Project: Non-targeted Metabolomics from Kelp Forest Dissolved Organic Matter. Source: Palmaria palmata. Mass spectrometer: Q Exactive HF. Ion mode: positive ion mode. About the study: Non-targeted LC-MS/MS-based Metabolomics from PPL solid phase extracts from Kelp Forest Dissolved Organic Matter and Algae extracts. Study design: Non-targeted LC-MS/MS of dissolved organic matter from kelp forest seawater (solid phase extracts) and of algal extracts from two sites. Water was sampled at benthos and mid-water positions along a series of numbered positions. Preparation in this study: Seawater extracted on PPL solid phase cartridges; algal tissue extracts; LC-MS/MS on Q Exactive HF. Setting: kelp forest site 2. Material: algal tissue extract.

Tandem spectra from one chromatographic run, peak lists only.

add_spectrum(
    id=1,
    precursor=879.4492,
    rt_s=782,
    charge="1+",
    peaks=[(86.097,24),(184.074,27),(270.986,138),(273.181,31),(288.997,37),(303.308,29),(329.028,190),(555.221,211),(583.254,419),(811.462,999)]
)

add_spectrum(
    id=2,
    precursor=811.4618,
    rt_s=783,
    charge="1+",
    peaks=[(198.964,44),(270.986,224),(273.179,57),(286.983,33),(288.997,42),(301.212,54),(329.028,323),(555.221,392),(583.252,589),(811.461,999)]
)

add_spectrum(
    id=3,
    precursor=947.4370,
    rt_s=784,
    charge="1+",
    peaks=[(94.953,28),(113.108,28),(148.926,56),(270.985,108),(303.333,31),(329.028,118),(345.023,64),(555.222,231),(583.252,358),(811.461,999)]
)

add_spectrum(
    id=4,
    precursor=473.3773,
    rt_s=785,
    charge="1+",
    peaks=[(51.985,111),(74.097,999),(217.781,591),(309.300,138)]
)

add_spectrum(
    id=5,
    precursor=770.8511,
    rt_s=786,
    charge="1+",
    peaks=[(74.097,63),(90.977,548),(158.964,496),(184.074,49),(226.951,999),(294.938,50),(331.693,38),(360.184,39),(362.926,60),(555.553,42)]
)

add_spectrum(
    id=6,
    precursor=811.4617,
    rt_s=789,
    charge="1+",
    peaks=[(198.964,36),(270.986,218),(273.180,55),(288.996,45),(301.211,47),(329.028,298),(555.221,359),(583.252,548),(585.449,34),(811.461,999)]
)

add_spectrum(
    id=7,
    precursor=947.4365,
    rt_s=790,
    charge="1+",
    peaks=[(148.926,33),(270.987,76),(273.180,34),(288.997,29),(303.319,34),(329.028,96),(345.024,36),(555.221,192),(583.251,272),(811.461,999)]
)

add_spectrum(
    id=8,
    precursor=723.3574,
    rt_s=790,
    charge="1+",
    peaks=[(128.016,34),(257.115,37),(289.990,32),(303.323,131),(603.409,224),(723.357,999)]
)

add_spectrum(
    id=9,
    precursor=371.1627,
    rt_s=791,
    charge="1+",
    peaks=[(51.291,49),(75.875,68),(82.450,54),(219.718,109),(219.740,110),(371.162,999)]
)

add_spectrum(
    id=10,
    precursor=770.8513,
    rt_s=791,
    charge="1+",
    peaks=[(74.097,51),(81.981,45),(90.977,573),(158.964,576),(184.073,85),(218.193,148),(226.951,999),(303.318,49),(362.925,99),(455.842,49)]
)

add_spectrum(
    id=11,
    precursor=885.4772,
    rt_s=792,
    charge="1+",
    peaks=[(270.987,200),(286.980,59),(288.995,48),(329.028,315),(583.253,286),(583.351,54),(605.236,178),(607.253,281),(629.234,154),(885.476,999)]
)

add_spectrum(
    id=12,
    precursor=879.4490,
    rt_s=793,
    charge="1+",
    peaks=[(184.074,28),(270.986,144),(273.181,45),(288.998,41),(301.212,34),(303.324,41),(329.027,195),(555.221,258),(583.252,391),(811.461,999)]
)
